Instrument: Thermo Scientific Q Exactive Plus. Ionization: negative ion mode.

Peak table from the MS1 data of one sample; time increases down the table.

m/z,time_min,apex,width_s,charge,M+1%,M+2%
131.0671,6.12,1.1e5,3,-,-,-
563.1407,6.12,1.1e5,5,1,28,-
112.9856,6.13,8.1e5,2,-,-,-
217.1083,6.14,2.3e5,3,1,11,-
287.0675,6.14,1.9e5,3,1,17,-
112.9856,6.16,7.8e5,9,-,-,-
203.0927,6.16,2.6e5,3,1,12,-
473.2239,6.17,2.0e5,3,1,21,-
519.2660,6.17,1.3e5,9,1,25,-
158.0823,6.18,3.0e5,4,-,-,-
163.0402,6.19,2.4e5,19,-,-,-
480.0237,6.20,4.3e5,4,1,14,90
289.0720,6.20,3.5e5,4,1,16,-
277.1559,6.20,1.8e5,3,1,17,-
432.9810,6.21,6.9e5,4,1,14,47
430.9841,6.21,5.6e5,4,1,12,-
300.1355,6.21,5.6e5,10,1,19,3
395.0072,6.21,5.5e5,4,1,14,97
509.0003,6.21,2.5e5,4,1,16,92
399.0012,6.21,1.8e5,3,1,14,7
484.0173,6.21,1.4e5,4,1,28,-
527.0861,6.22,7.4e5,3,1,20,89
299.1501,6.22,3.9e5,4,1,16,-
221.0456,6.22,2.3e5,3,1,17,-
129.0559,6.22,2.1e5,186,-,-,-
531.0799,6.22,1.9e5,4,1,20,18
273.0883,6.22,9.3e4,3,-,-,-
281.0667,6.23,1.0e5,2,-,-,-
85.0659,6.24,3.5e5,4,1,5,-
285.1322,6.24,1.3e5,3,1,15,-
230.9962,6.24,1.2e5,4,-,-,-
199.0589,6.24,3.5e5,4,1,9,-
216.0490,6.24,1.5e5,4,1,8,-
356.1100,6.24,9.0e4,3,-,-,-
363.1088,6.25,1.8e5,3,1,19,-
437.2408,6.25,9.4e4,32,-,-,-
146.9660,6.28,3.0e5,6,-,-,-
441.1981,6.30,1.9e5,7,-,-,-
230.1036,6.30,1.7e5,4,1,12,-
325.0568,6.32,1.2e5,2,1,17,-
603.2511,6.32,1.1e5,3,1,27,6
490.2146,6.32,9.1e4,3,1,20,-
321.1459,6.32,4.3e5,4,1,18,-
328.2246,6.32,1.0e5,4,1,14,-
377.1358,6.33,4.7e5,3,1,20,-
563.1411,6.33,1.6e5,4,1,31,6
652.7930,6.33,9.3e4,3,2,61,-
323.1351,6.35,4.1e5,3,1,13,2
89.0245,6.36,1.0e6,17,-,-,-
480.0972,6.37,6.8e5,3,1,24,3
363.1090,6.37,1.5e5,3,1,20,-
146.0612,6.39,1.0e6,4,1,8,-
182.0824,6.39,2.9e5,4,1,10,-
258.0386,6.39,2.7e5,4,1,17,-
144.0455,6.39,1.7e5,4,-,-,-
289.9760,6.39,1.1e5,4,1,13,10
611.2555,6.39,1.3e5,3,1,32,-
293.1356,6.39,1.1e5,3,1,14,-
230.1399,6.40,5.7e5,3,1,11,-
164.0719,6.42,9.7e4,4,1,11,-
187.0073,6.43,2.2e5,4,1,7,4
277.1560,6.43,1.0e5,4,1,20,-
441.1981,6.43,1.8e5,3,1,19,-
146.9661,6.45,4.2e5,6,-,-,-
563.2924,6.45,1.1e5,9,1,29,-
146.9661,6.48,4.5e5,7,-,-,-
517.2507,6.48,3.4e5,3,1,22,5
330.2038,6.49,1.7e5,3,1,18,6
420.1602,6.49,1.1e5,3,1,19,9
595.1310,6.50,7.0e5,3,1,29,8
357.2147,6.50,1.4e5,5,1,16,-
440.2557,6.50,9.7e4,3,1,31,-
230.1036,6.51,9.3e4,4,1,12,-
201.1135,6.53,2.5e5,3,1,11,-
261.1347,6.53,2.5e5,4,1,14,-
112.9857,6.54,8.1e5,17,-,-,-
239.0928,6.54,6.0e5,3,1,13,-
130.0874,6.54,5.0e5,5,1,6,-
240.0857,6.54,1.2e5,4,-,-,-
203.1292,6.54,1.0e5,3,1,11,-
288.1092,6.55,1.1e5,6,1,14,-
215.0929,6.57,2.1e5,3,1,10,-
163.0403,6.58,2.8e5,2,-,-,-
371.2304,6.58,2.2e5,3,1,17,-
300.1933,6.60,1.2e5,4,1,14,-
89.0245,6.61,9.9e5,8,-,-,-
146.9662,6.61,4.1e5,3,-,-,-
247.1191,6.61,2.7e5,3,1,12,-
485.2245,6.61,1.9e5,7,-,-,-
367.1039,6.61,1.8e5,3,1,20,-
534.2411,6.61,1.0e5,3,1,21,-
189.0772,6.63,7.9e5,3,1,9,-
253.1086,6.63,1.3e5,3,1,11,-
146.9661,6.64,4.3e5,3,-,-,-
146.0613,6.64,2.0e5,3,1,9,-
403.2090,6.64,1.1e5,3,1,23,-
112.9857,6.66,7.6e5,5,-,-,-
250.1088,6.66,1.8e5,3,1,17,-
344.2194,6.68,2.6e5,3,1,17,-
294.1351,6.68,1.3e5,3,1,15,-
607.3190,6.68,1.1e5,9,1,30,-
146.9661,6.69,4.2e5,3,-,-,-
332.1620,6.69,9.6e4,16,-,-,-
277.1560,6.71,8.8e5,3,1,16,-
247.1554,6.71,1.4e5,3,1,13,-
314.2090,6.71,2.9e5,3,1,16,-
101.0245,6.71,2.2e5,195,-,-,-
514.3252,6.73,4.0e5,3,1,28,5
497.3351,6.73,1.6e5,3,1,27,-
152.0719,6.73,1.1e5,5,1,8,-
425.2775,6.73,2.0e5,3,1,25,-
146.9661,6.74,4.2e5,2,-,-,-
371.2192,6.75,2.3e5,3,1,18,-
561.2769,6.76,4.8e5,3,1,25,7
547.2977,6.76,1.5e5,4,1,30,-
161.0458,6.76,1.4e5,19,1,8,-
330.2038,6.76,1.2e5,3,1,14,-
564.2875,6.76,9.3e4,3,1,26,-
349.0933,6.76,1.9e5,3,1,23,-
202.1088,6.76,1.5e5,4,1,11,-
367.1615,6.76,1.2e5,3,1,17,-
297.1346,6.77,1.4e5,4,1,16,-
162.0563,6.79,3.0e5,4,1,10,-
217.1083,6.79,2.8e5,3,1,9,-
585.3257,6.79,1.3e5,3,1,30,-
595.1307,6.80,3.4e5,3,1,28,7
333.1346,6.83,2.2e5,3,1,17,-
192.0669,6.83,2.0e5,4,1,12,-
396.1302,6.83,9.5e4,3,1,21,-
227.1292,6.84,3.3e5,9,1,12,-
300.1930,6.84,1.2e5,3,1,13,-
239.0676,6.88,1.3e5,4,-,-,-
112.9857,6.88,8.2e5,14,-,-,-
384.1415,6.88,4.8e5,6,1,18,3
529.2506,6.88,1.6e5,7,1,31,-
578.2668,6.88,1.2e5,3,1,25,-
166.0591,6.89,5.9e5,4,-,-,-
367.1513,6.89,3.6e5,6,1,22,3
487.2088,6.89,1.2e5,7,1,31,-
389.1340,6.89,1.1e5,6,1,18,-
259.1454,6.90,3.0e5,7,1,15,-
184.0981,6.90,1.7e5,4,1,11,-
303.1354,6.90,1.4e5,7,1,15,-
136.0765,6.90,1.1e5,7,1,10,-
89.0245,6.91,9.8e5,17,-,-,-
651.3448,6.92,1.0e5,9,-,-,-
626.3523,6.94,9.2e4,2,1,31,-
544.2451,6.94,2.1e5,3,1,25,-
196.0981,6.95,1.2e5,4,-,-,-
358.1987,6.95,9.9e4,3,1,12,-
89.0245,6.98,1.0e6,8,-,-,-
241.0720,6.98,9.5e4,4,1,13,-
146.9661,6.99,5.4e5,14,-,-,-
608.3139,6.99,2.4e5,3,1,27,-
241.8993,6.99,1.1e5,55,-,-,-
112.9857,7.00,9.2e5,43,-,-,-
591.3237,7.00,4.0e5,3,1,27,7
214.8803,7.00,2.3e5,40,-,-,-
187.8612,7.00,2.2e5,15,-,-,-
189.8583,7.00,1.4e5,17,-,-,-
119.0502,7.01,7.7e5,3,1,7,-
233.0433,7.01,6.2e5,5,1,13,-
605.3029,7.01,6.2e5,3,1,29,8
250.0335,7.01,3.2e5,5,1,11,-
331.1189,7.01,3.0e5,3,1,20,-
353.1008,7.01,2.3e5,3,1,18,-
622.2928,7.01,1.6e5,3,1,31,-
264.9807,7.01,1.2e5,5,1,12,14
792.2683,7.01,1.0e5,3,1,33,-
379.1513,7.01,9.3e4,3,1,21,-
339.0723,7.02,3.4e5,20,1,17,2
165.0642,7.02,2.0e5,2,-,-,-
441.1226,7.02,1.1e5,3,1,20,-
271.0826,7.03,1.3e5,3,1,13,-
261.1346,7.08,1.2e5,3,1,16,-
225.1135,7.08,2.0e5,4,1,13,-
121.0659,7.09,7.2e5,3,1,8,-
119.0502,7.09,4.2e5,2,-,-,-
331.1190,7.09,1.8e5,3,1,20,-
89.0245,7.10,1.0e6,9,-,-,-
146.9661,7.10,5.3e5,4,-,-,-
341.0880,7.10,3.2e5,3,1,18,-
197.0933,7.10,2.3e5,3,1,10,-
463.0884,7.10,1.1e5,3,1,23,-
567.1360,7.12,3.2e5,3,1,28,7
311.1407,7.13,1.1e5,4,1,22,-
573.2769,7.14,1.6e5,9,1,27,6
695.3712,7.14,9.5e4,8,1,35,10
203.1292,7.16,3.7e5,4,1,10,-
146.9661,7.17,5.1e5,4,-,-,-
347.1253,7.17,9.2e4,3,1,23,-
537.1257,7.20,2.1e5,3,1,25,6
635.3500,7.21,7.8e5,3,1,30,7
431.2225,7.21,6.0e5,3,1,20,4
652.3402,7.21,2.8e5,3,1,30,7
288.1279,7.21,1.2e5,3,1,16,-
649.3292,7.24,6.0e5,4,1,30,8
253.0721,7.24,5.3e5,3,1,12,-
389.1246,7.24,3.1e5,4,1,25,-
666.3194,7.24,1.3e5,6,1,29,-
